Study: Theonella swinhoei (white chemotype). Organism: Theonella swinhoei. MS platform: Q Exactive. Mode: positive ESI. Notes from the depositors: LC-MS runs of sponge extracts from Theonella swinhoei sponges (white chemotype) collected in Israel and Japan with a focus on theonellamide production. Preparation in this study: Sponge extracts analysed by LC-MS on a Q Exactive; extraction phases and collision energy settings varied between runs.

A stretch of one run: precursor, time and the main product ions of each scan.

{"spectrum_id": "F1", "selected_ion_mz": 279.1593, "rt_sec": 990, "masses": [57.0707,72.9377,90.9482,113.0600,116.9637,118.9429,130.9791,136.9532,141.0004,148.9907,149.0233,150.0266,158.9739,160.9895,161.9919,176.9846,177.0046,179.0001,180.0025,197.0109,219.0480,226.8932], "heights": [17,4,9,4,3,40,5,42,3,4,100,10,13,48,3,19,4,90,6,3,3,3]}

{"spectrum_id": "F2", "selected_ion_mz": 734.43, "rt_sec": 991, "masses": [153.0910,167.0706,169.1013,173.0599,175.0760,177.0910,177.1124,179.1068,195.1018,197.1172,211.1483,217.0863,239.1275,240.1314,241.1433,242.1476,255.1383,259.1700,277.1807,323.1880,327.1591,367.2118], "heights": [9,17,10,49,11,12,21,30,19,56,11,7,82,13,100,10,11,7,14,7,10,34]}

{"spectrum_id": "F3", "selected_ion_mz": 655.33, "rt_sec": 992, "masses": [145.0648,149.0599,151.1117,153.0911,167.0707,169.1012,173.0597,174.0630,175.0760,177.1125,179.1064,197.0964,197.1171,217.0860,225.1119,227.2003,228.2037,239.1274,241.1427,243.1013,285.1108,393.1904], "heights": [7,6,8,7,11,6,100,15,9,12,10,6,10,13,6,54,9,10,11,7,6,5]}

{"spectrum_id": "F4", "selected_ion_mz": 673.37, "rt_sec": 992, "masses": [145.0649,151.1116,153.0908,167.0704,169.1013,173.0597,174.0631,175.0766,177.1125,179.1063,195.1014,197.0963,197.1171,217.0858,227.2004,228.2038,239.1270,241.1429,243.1013,285.1114,287.1276,367.2131], "heights": [5,4,3,6,4,100,15,4,9,5,3,4,6,16,75,13,12,7,4,5,4,3]}

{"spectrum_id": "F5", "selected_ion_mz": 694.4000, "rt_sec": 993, "masses": [105.0339,113.0601,114.0632,121.1014,123.1171,133.0860,149.0598,149.0961,151.1117,153.0910,167.0705,169.1011,173.0598,175.0756,177.0907,177.1121,179.1066,195.1015,197.1170,217.0859,239.1275,241.1431], "heights": [19,100,6,3,3,30,3,3,5,3,5,3,17,6,3,5,7,4,10,3,11,11]}

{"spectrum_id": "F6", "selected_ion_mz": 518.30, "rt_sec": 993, "masses": [113.0600,114.0633,133.0860,149.0447,149.0594,151.0755,165.0728,167.0550,167.0700,173.0595,175.0754,177.1123,179.1063,197.1166,239.1273,241.0859,241.1431,257.1168,285.1116,299.0614,300.0618,344.9756], "heights": [100,7,29,6,5,6,6,7,6,8,11,8,6,13,9,8,11,5,19,33,8,9]}

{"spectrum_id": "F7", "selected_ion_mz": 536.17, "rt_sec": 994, "masses": [113.0601,114.0634,133.0861,149.0448,149.0594,151.0754,165.0730,167.0553,167.0701,173.0598,175.0755,177.1125,195.0799,197.0955,241.0859,243.1018,257.1167,285.1119,286.1151,299.0615,300.0617,344.9764], "heights": [100,8,22,4,5,8,6,4,5,5,4,5,5,3,8,5,5,13,4,21,6,5]}

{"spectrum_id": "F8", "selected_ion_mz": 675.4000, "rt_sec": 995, "masses": [105.0340,113.0601,114.0633,133.0861,151.1117,153.0909,167.0706,169.1014,171.1168,173.0598,174.0632,175.0764,177.1124,179.1065,197.0965,197.1175,217.0859,227.2005,228.2038,239.1272,241.1427,243.1015], "heights": [15,100,7,23,2,2,4,3,2,17,6,3,4,3,2,3,2,8,4,5,4,3]}

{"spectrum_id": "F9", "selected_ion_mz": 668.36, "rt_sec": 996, "masses": [151.1116,153.0910,167.0703,169.1009,173.0598,175.0755,177.1122,179.1066,195.0805,197.1170,239.1271,241.1416,243.1013,255.1383,295.1679,323.1628,341.1747,359.0280,360.0297,369.1687,413.1956,414.1982], "heights": [16,19,38,21,57,26,38,20,16,20,49,19,21,17,20,28,24,46,17,40,100,27]}

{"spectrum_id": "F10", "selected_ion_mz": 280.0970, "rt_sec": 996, "masses": [57.0707,69.0706,72.9378,81.0705,83.0862,90.9482,95.0860,97.1017,113.0600,118.9429,130.9792,136.9533,148.9907,149.0233,150.0266,158.9740,160.9895,176.9846,177.0046,179.0001,180.0025,226.8934], "heights": [17,3,4,3,3,7,3,3,3,41,4,37,4,100,10,9,39,13,3,88,6,4]}

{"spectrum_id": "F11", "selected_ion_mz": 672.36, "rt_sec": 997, "masses": [145.0648,149.0599,151.1118,153.0911,167.0705,169.1014,173.0598,174.0632,175.0759,177.1124,179.1065,189.0908,195.1017,197.0965,197.1173,217.0860,227.2005,228.2039,239.1274,241.1430,285.1118,367.2129], "heights": [4,3,4,3,6,3,81,10,5,7,5,3,3,3,6,15,100,15,12,8,4,3]}

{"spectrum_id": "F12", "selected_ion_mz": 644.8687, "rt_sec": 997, "masses": [105.0339,106.0523,113.0600,114.0633,133.0860,149.0597,151.1117,165.0727,167.0705,169.1013,171.1170,173.0596,175.0756,177.1124,179.1066,197.0963,197.1174,215.1067,239.1268,243.1015], "heights": [19,2,100,7,24,2,2,2,4,3,2,8,4,4,3,2,3,3,4,4]}

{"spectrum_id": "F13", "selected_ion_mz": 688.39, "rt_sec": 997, "masses": [105.0339,113.0601,114.0633,117.0913,121.1014,133.0860,149.0960,151.1117,167.0704,169.1015,173.0598,175.0756,177.1124,179.1067,195.1019,197.1176,211.1483,227.2004,239.1272,241.1429,255.1383,367.2114], "heights": [18,100,6,3,3,26,3,4,4,3,14,4,5,4,4,6,3,2,11,7,2,3]}

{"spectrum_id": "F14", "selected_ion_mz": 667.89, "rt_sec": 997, "masses": [149.0598,153.0911,167.0703,169.1011,173.0597,175.0757,177.1122,179.1064,195.0805,197.1172,239.1269,241.1420,243.1017,255.1383,277.1832,295.1668,323.1633,341.1754,359.0276,369.1691,413.1956,414.1995], "heights": [17,16,29,20,54,25,33,22,19,19,42,21,18,19,16,17,38,31,37,38,100,27]}

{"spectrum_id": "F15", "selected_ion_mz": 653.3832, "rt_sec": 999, "masses": [103.0756,105.0338,113.0600,114.0632,121.1013,133.0859,149.0598,151.1116,153.0909,167.0702,169.1011,173.0596,175.0754,177.1122,179.1065,195.0805,197.1173,217.0856,227.2003,239.1277,241.1428,413.1954], "heights": [3,21,100,7,2,26,3,4,3,4,2,26,4,4,5,2,7,5,25,5,6,2]}

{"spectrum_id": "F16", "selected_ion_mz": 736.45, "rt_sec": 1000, "masses": [153.0911,167.0706,169.1013,169.1224,173.0599,175.0757,177.0910,177.1122,179.1067,195.0808,195.1017,197.1173,198.1207,217.0861,225.1106,239.1278,240.1316,241.1433,242.1466,277.1807,367.2119,368.2153], "heights": [6,11,5,5,22,11,7,13,29,5,10,57,7,5,6,40,6,100,15,8,20,6]}

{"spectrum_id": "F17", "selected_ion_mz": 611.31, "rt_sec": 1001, "masses": [133.0861,167.0703,169.1010,171.1169,173.0598,174.0631,175.0760,177.1123,179.1067,197.0962,197.1172,215.1070,217.0857,239.0929,239.1274,241.1436,243.1013,285.0097,285.1117,287.1277,355.0692,393.1908], "heights": [64,12,11,9,100,13,9,17,9,12,15,8,11,8,9,9,19,13,9,11,14,11]}

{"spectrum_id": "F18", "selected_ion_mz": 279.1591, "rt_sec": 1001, "masses": [57.0707,72.9378,90.9482,113.0601,116.9638,118.9429,130.9791,136.9532,141.0005,148.9907,149.0233,150.0267,158.9739,160.9895,161.9917,176.9848,177.0048,179.0001,180.0025,197.0107,219.0477,226.8934], "heights": [15,4,9,4,3,45,5,44,3,4,88,9,12,46,2,17,4,100,6,3,3,3]}

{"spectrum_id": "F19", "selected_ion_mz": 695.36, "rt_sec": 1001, "masses": [149.0597,151.1117,153.0908,167.0706,169.1011,173.0597,175.0755,177.0910,177.1121,179.1066,195.0802,195.1012,197.1171,217.0855,219.1009,225.1107,239.1274,241.1430,285.1112,295.1688,341.1751,413.1949], "heights": [19,30,19,36,16,100,33,17,43,46,16,20,74,19,19,20,78,95,17,19,35,37]}

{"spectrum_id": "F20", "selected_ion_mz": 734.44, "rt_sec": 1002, "masses": [153.0912,167.0707,169.1013,173.0599,175.0755,177.0910,177.1123,179.1067,195.1017,197.1173,217.0862,225.1106,239.1277,240.1316,241.1433,249.1850,251.0904,255.1388,277.1805,323.1877,367.2118,368.2151], "heights": [7,15,8,29,11,7,17,29,9,56,6,7,40,7,100,6,7,6,13,7,37,7]}

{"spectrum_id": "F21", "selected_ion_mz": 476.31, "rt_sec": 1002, "masses": [105.0339,113.0600,114.0633,121.1013,133.0860,151.0755,151.1116,167.0702,173.0595,175.0754,177.1122,179.1065,197.1172,239.1275,241.0857,241.1411,249.1847,257.1169,259.1690,277.1797,285.1117,367.2115], "heights": [18,100,7,4,27,4,3,3,4,6,6,4,9,3,6,4,6,3,3,6,10,3]}

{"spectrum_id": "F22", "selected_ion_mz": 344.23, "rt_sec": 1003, "masses": [89.0603,98.9846,113.0600,133.0860,174.9922,176.9891,177.1120,250.9999,252.9968], "heights": [20,100,4,14,38,8,3,5,3]}

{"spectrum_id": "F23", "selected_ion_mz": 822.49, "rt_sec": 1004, "masses": [173.0599,175.0750,177.1119,179.1067,195.0800,195.1011,197.1171,225.1107,231.1743,239.1060,239.1273,241.1429,249.1851,259.1693,277.1800,285.1112,287.1643,295.1916,305.1753,323.1860,367.2115,368.2151], "heights": [24,10,15,16,7,6,25,8,6,8,34,40,12,16,28,11,11,9,18,14,100,23]}

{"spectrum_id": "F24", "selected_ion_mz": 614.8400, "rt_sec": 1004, "masses": [133.0860,149.0597,151.1116,153.0910,165.0727,167.0704,169.1011,171.1166,173.0598,175.0756,177.1126,179.1066,197.0960,197.1169,215.1070,225.1117,227.2003,239.1271,241.1406,243.1012,285.1119,379.1751], "heights": [100,9,10,12,8,28,13,10,53,20,29,15,11,13,11,9,22,14,10,15,10,11]}

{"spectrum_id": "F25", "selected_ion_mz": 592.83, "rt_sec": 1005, "masses": [133.0860,149.0597,153.0909,166.0804,167.0702,169.1012,171.1165,173.0596,175.0756,177.1124,179.1063,197.0962,197.1170,225.1118,239.1263,241.1423,243.1015,285.0094,285.1112,295.1910,299.0609,355.0690], "heights": [100,12,12,13,28,12,12,56,21,21,14,12,17,12,12,13,23,46,13,16,14,23]}

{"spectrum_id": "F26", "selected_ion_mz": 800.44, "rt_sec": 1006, "masses": [167.0703,169.1012,173.0599,175.0757,177.1122,179.1066,197.1172,209.1328,211.1483,217.0859,237.1280,239.1275,241.1429,255.1380,285.1119,295.1690,301.1441,323.1632,327.1589,341.1751,413.1956,414.1989], "heights": [20,26,67,27,31,20,24,38,39,19,24,35,37,66,16,16,18,26,16,38,100,27]}

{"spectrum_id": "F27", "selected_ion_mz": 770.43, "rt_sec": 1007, "masses": [113.0600,114.0632,121.1013,133.0860,149.0597,151.1117,153.0909,167.0704,169.1012,173.0597,175.0756,177.1122,179.1066,197.1173,225.1101,239.1278,241.1421,295.1907,337.1794,383.1848,427.2111,428.2144], "heights": [100,6,3,31,4,3,4,5,3,16,5,6,4,3,3,4,3,9,2,8,18,5]}

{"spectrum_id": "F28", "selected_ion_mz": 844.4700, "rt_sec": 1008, "masses": [175.0756,177.1122,179.1065,195.0804,197.1172,209.1330,211.1482,213.0913,217.0857,219.1011,237.1284,239.1273,241.0860,241.1425,255.1381,257.1169,285.1118,301.1432,323.1623,327.1586,341.1754,413.1949], "heights": [50,57,35,39,43,50,54,29,29,29,36,58,100,60,91,33,88,33,35,29,32,74]}

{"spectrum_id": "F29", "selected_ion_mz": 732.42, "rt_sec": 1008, "masses": [151.1119,153.0911,167.0706,169.1010,173.0599,175.0758,177.1123,179.1066,195.0807,195.1016,197.1174,211.1485,239.1061,239.1278,241.1428,255.1384,277.1808,285.1118,323.1879,367.2118,712.5208,730.5316], "heights": [27,26,48,31,96,37,48,41,24,22,47,25,43,89,65,30,37,46,22,100,37,51]}

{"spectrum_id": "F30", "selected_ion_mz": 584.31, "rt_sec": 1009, "masses": [121.1014,123.1169,133.0860,149.0594,151.1115,165.0730,167.0705,169.1009,171.1378,173.0597,174.0632,175.0759,177.1122,179.1066,197.0963,197.1171,199.1689,217.0858,227.2004,239.1273,241.1411,285.1120], "heights": [3,3,30,3,4,4,7,4,4,100,12,7,6,4,3,5,5,10,6,5,4,5]}

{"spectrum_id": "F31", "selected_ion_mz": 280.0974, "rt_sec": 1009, "masses": [57.0707,69.0706,72.9378,81.0704,83.0861,90.9482,95.0860,113.0600,116.9636,118.9428,130.9791,136.9532,148.9905,149.0233,150.0266,158.9739,160.9894,161.9917,176.9845,177.0046,179.0000,180.0023], "heights": [17,4,5,3,4,9,3,4,3,53,5,46,4,100,10,10,56,3,15,4,97,7]}

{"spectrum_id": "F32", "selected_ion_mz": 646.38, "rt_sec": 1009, "masses": [105.0339,106.0522,113.0600,114.0632,121.1013,133.0860,149.0596,151.1116,153.0908,167.0704,169.1012,171.1380,173.0596,175.0755,177.1122,179.1065,197.1173,239.1271,241.1423,277.1807,367.2115], "heights": [17,2,100,7,2,23,3,3,3,5,3,2,9,4,4,4,6,6,6,2,2]}

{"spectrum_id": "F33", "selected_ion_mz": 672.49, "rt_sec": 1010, "masses": [149.0597,151.1115,153.0910,167.0703,169.1012,173.0597,175.0755,177.0900,177.1125,179.1064,195.0827,197.0965,197.1172,217.0855,227.2003,228.2038,239.1055,239.1268,241.1428,277.1804,285.1115,367.2120], "heights": [5,4,4,8,5,29,7,4,8,6,3,4,7,7,100,16,3,13,12,4,6,8]}

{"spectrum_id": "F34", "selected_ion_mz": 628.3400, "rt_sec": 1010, "masses": [133.0860,149.0597,151.1117,153.0910,167.0705,169.1013,173.0598,174.0631,175.0757,177.1125,179.1065,189.0910,195.0803,197.0963,197.1171,217.0859,218.0890,225.1102,227.2004,239.1274,241.1428,285.1118], "heights": [51,6,8,7,13,7,100,13,12,12,11,10,7,5,12,33,6,6,31,18,17,8]}

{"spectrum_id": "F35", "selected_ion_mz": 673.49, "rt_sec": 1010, "masses": [149.0597,149.0960,151.1116,153.0906,167.0703,169.1014,173.0597,175.0757,177.0900,177.1126,179.1067,195.0802,197.0963,197.1171,217.0858,227.2004,228.2039,239.1055,239.1274,241.1431,285.1104,367.2120], "heights": [5,3,5,4,7,4,27,6,3,7,8,4,3,10,7,100,18,3,11,19,5,5]}

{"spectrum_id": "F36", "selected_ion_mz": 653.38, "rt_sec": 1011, "masses": [105.0339,106.0522,113.0600,114.0633,123.1170,133.0860,151.1116,153.0908,167.0705,169.1013,173.0597,175.0755,177.1123,179.1066,197.1174,227.2003,239.1278,241.1429,243.1012], "heights": [17,2,100,6,2,24,4,2,4,2,10,4,4,5,7,6,4,6,2]}

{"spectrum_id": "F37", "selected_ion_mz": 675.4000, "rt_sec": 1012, "masses": [105.0339,106.0522,113.0600,114.0633,121.1014,133.0860,149.0597,149.0964,151.0757,151.1117,153.0911,167.0705,169.1012,173.0597,175.0757,177.1121,179.1065,197.1172,227.2003,228.2038,239.1270,241.1430], "heights": [18,2,100,6,2,24,2,2,2,4,3,5,3,11,4,4,6,6,11,6,6,10]}

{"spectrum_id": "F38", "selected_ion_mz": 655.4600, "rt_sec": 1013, "masses": [149.0597,151.0755,151.1117,153.0909,167.0704,169.1012,173.0597,175.0755,177.1122,179.1066,195.0803,197.0962,197.1172,217.0856,225.1119,227.2004,228.2039,239.1274,241.1420,243.1010,285.1118,367.2123], "heights": [16,14,19,16,30,17,75,33,35,29,15,14,25,13,16,100,17,37,26,16,17,17]}

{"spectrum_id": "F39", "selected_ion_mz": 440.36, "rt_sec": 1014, "masses": [105.0339,113.0600,114.0633,121.0651,121.1014,133.0860,167.0702,169.1013,173.0597,175.0755,177.1122,227.2004,228.2037,231.1742,243.1015,249.1848,259.1691,277.1795,295.1899,305.1743,323.1855,367.2112], "heights": [18,100,6,3,4,30,3,3,7,5,6,18,4,4,2,11,5,11,4,3,3,5]}

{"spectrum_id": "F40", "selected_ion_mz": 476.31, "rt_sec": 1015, "masses": [105.0339,113.0601,114.0633,133.0860,149.0597,151.0753,165.0730,167.0702,169.1012,173.0595,175.0754,177.1122,179.1065,195.0806,197.0963,197.1173,241.0856,241.1436,243.1014,257.1170,285.1118,287.1274], "heights": [18,100,7,26,3,5,3,4,3,4,6,5,3,3,4,6,6,3,5,3,13,4]}

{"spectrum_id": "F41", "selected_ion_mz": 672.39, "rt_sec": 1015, "masses": [149.0599,149.0962,151.0755,151.1118,153.0910,167.0705,169.1012,173.0598,175.0757,177.1123,179.1066,195.0807,195.1016,197.1173,217.0861,227.2005,228.2039,239.1277,241.0864,241.1429,285.1116,367.2133], "heights": [4,4,4,5,3,7,3,26,6,8,7,4,4,8,7,100,16,11,3,9,8,4]}

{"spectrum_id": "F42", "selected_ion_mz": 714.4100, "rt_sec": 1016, "masses": [149.0596,151.1117,167.0706,169.1007,173.0597,175.0756,177.1125,179.1065,197.1173,211.1483,217.0858,227.2004,237.1280,239.1276,241.1430,255.1378,283.1711,285.1111,323.1632,341.1754,413.1954,414.1983], "heights": [4,4,6,7,17,8,7,6,6,11,4,100,3,10,7,8,4,4,5,5,11,4]}

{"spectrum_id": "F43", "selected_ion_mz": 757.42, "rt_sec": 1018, "masses": [167.0703,169.1010,173.0598,175.0755,177.1122,179.1066,197.1171,209.1328,211.1483,219.1008,237.1281,239.1274,241.0864,241.1430,255.1381,285.1116,301.1436,323.1635,327.1584,341.1752,413.1951,414.1986], "heights": [38,33,100,49,48,32,37,47,42,24,27,45,23,52,75,25,22,32,23,35,74,23]}

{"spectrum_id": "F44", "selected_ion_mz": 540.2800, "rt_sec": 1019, "masses": [113.0600,114.0633,133.0860,151.0754,165.0729,167.0702,169.1008,171.1377,173.0597,174.0631,175.0760,177.1127,185.0962,195.0804,197.0963,197.1172,199.1692,217.0858,239.1278,241.0860,285.1115,301.0589], "heights": [86,5,28,4,5,7,5,4,100,14,5,7,4,4,5,4,8,8,4,6,9,4]}

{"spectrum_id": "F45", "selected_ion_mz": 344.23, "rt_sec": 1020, "masses": [89.0603,98.9846,113.0601,133.0860,174.9922,176.9891,177.1122,251.0000,252.9969], "heights": [16,100,4,11,37,8,2,5,3]}

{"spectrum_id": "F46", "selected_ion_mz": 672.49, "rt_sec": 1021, "masses": [149.0599,151.0756,151.1117,153.0912,167.0705,169.1013,173.0598,175.0754,177.1124,179.1066,195.0808,195.1016,197.0966,197.1174,217.0857,227.2005,228.2039,239.1277,241.0865,241.1429,285.1118,367.2126], "heights": [3,3,5,3,6,3,17,5,6,6,3,3,3,7,3,100,16,8,3,7,5,4]}

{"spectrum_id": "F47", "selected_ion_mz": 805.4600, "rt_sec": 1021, "masses": [167.0707,169.1015,173.0599,175.0757,177.1125,179.1067,197.0966,197.1175,227.2005,231.1744,239.1279,241.1409,243.1016,249.1850,259.1693,277.1800,285.1115,295.1918,305.1758,323.1863,367.2116,368.2150], "heights": [9,7,17,9,11,8,6,9,22,7,12,10,8,18,14,28,8,6,7,7,100,23]}

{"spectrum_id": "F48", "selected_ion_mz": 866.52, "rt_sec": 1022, "masses": [179.1066,195.0808,195.1018,197.1174,217.0858,225.1103,231.1742,239.1277,241.1412,249.1849,255.1389,259.1693,277.1799,278.1833,285.1106,287.1638,295.1913,305.1754,323.1859,324.1896,367.2115,368.2148], "heights": [7,3,4,7,3,4,6,12,10,16,4,13,28,5,3,4,10,11,14,3,100,23]}

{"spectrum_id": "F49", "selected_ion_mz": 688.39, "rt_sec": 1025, "masses": [105.0339,113.0600,114.0633,133.0860,149.0596,151.1117,153.0909,167.0706,169.1012,173.0597,175.0757,177.1122,179.1065,183.1166,197.1173,209.1330,237.1281,239.1277,241.1435,255.1379,277.1806,367.2119], "heights": [20,100,6,30,3,5,3,6,3,11,5,6,5,4,6,4,3,5,5,6,3,5]}

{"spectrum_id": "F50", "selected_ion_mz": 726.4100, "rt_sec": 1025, "masses": [105.0340,113.0601,114.0633,121.1014,123.1171,133.0861,149.0598,149.0961,151.1116,153.0909,167.0705,169.1012,173.0598,175.0756,177.1122,179.1065,197.1173,225.1103,239.1278,241.1420,383.1847,427.2111], "heights": [22,100,6,3,2,31,3,2,3,4,6,3,16,5,6,4,4,3,4,3,3,7]}

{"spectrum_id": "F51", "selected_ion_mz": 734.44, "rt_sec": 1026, "masses": [153.0911,167.0706,169.1014,173.0599,175.0758,177.1124,179.1066,197.1175,209.1326,239.1279,241.1423,249.1851,255.1383,259.1695,277.1802,287.1638,295.1919,305.1755,323.1862,327.1592,367.2117,368.2150], "heights": [10,18,11,34,14,19,15,18,10,27,23,15,17,16,31,11,10,21,18,11,100,22]}

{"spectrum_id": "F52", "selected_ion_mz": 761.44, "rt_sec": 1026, "masses": [167.0705,169.1015,173.0599,175.0757,177.1125,179.1066,197.1175,227.2006,228.2039,231.1744,239.1279,241.1411,243.1015,249.1850,259.1694,277.1801,285.1113,295.1923,305.1766,323.1876,367.2116,368.2150], "heights": [9,5,18,9,11,8,8,100,17,7,11,9,6,16,12,23,6,5,6,5,73,17]}

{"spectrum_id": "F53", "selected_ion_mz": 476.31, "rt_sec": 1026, "masses": [105.0339,107.0859,109.1016,113.0601,114.0634,121.1015,133.0861,151.1117,167.0703,169.1013,171.1166,173.0596,175.0755,177.1123,179.1065,197.0964,197.1174,241.0861,241.1439,243.1015,285.1119,287.1275], "heights": [22,4,5,100,7,4,30,3,4,4,4,8,6,6,3,5,6,4,4,8,7,6]}

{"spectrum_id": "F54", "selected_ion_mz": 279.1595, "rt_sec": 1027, "masses": [57.0707,69.0706,72.9378,89.9404,90.9482,95.0860,113.0600,116.9636,118.9428,130.9791,136.9532,141.0004,148.9908,149.0233,150.0266,158.9738,160.9894,176.9846,177.0047,179.0000,180.0024,219.0482], "heights": [17,3,3,2,6,3,3,2,34,4,32,3,4,100,10,9,37,13,3,75,4,2]}

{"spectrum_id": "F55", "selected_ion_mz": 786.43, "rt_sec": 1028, "masses": [167.0706,169.1014,173.0599,175.0756,177.1124,179.1066,181.0860,195.0808,197.0965,197.1175,215.1069,217.0860,219.1015,225.1109,227.2005,239.1278,241.0868,241.1432,243.1013,285.1117,367.2138,784.4171], "heights": [33,20,67,100,43,31,16,20,18,31,16,15,64,35,26,36,15,40,22,25,15,23]}

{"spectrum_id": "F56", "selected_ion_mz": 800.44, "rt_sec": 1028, "masses": [167.0703,169.1010,173.0598,175.0756,177.1123,179.1065,195.0806,197.1173,211.1482,217.0860,239.1276,241.0861,241.1427,251.1081,255.1381,268.1089,285.1118,295.1689,301.1435,323.1636,395.1839,413.1953], "heights": [26,26,100,35,40,22,22,26,29,22,45,37,38,34,50,23,49,21,22,39,37,35]}

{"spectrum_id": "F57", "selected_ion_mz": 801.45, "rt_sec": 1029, "masses": [167.0703,169.1010,173.0599,175.0756,177.1123,179.1066,195.0807,197.1173,211.1483,219.1012,237.1284,239.1277,241.0861,241.1428,255.1382,257.1167,268.1086,285.1118,301.1435,323.1633,395.1835,413.1960], "heights": [35,27,100,47,42,27,29,33,32,26,21,52,54,48,50,25,21,69,26,36,32,32]}

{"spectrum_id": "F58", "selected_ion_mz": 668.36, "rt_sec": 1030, "masses": [149.0596,153.0907,167.0703,169.1009,173.0597,175.0754,177.1125,179.1068,185.0965,197.1173,211.1482,225.1119,239.1266,241.1432,255.1376,295.1685,323.1631,341.1754,359.0280,369.1662,413.1952,414.1976], "heights": [24,24,47,51,97,49,47,34,24,37,58,23,58,42,51,31,33,51,64,34,100,29]}

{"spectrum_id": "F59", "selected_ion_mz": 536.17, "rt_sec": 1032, "masses": [113.0601,114.0634,133.0861,149.0449,166.0808,167.0554,167.0702,169.1010,171.1168,173.0598,175.0756,177.1122,197.0962,197.1171,215.1068,243.1016,285.1124,287.1279,299.0616,300.0622,344.9766,393.1903], "heights": [100,7,23,3,4,7,6,4,5,7,5,5,4,3,5,11,4,5,28,7,6,3]}

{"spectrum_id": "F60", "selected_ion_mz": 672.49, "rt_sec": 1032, "masses": [151.1118,153.0912,167.0706,169.1014,173.0598,175.0757,177.1124,179.1067,195.0808,197.0967,197.1175,217.0862,227.2006,228.2039,239.1279,241.1427,243.1014,285.1115,367.2129], "heights": [4,2,4,2,10,4,4,5,2,2,5,2,100,17,6,5,2,3,4]}
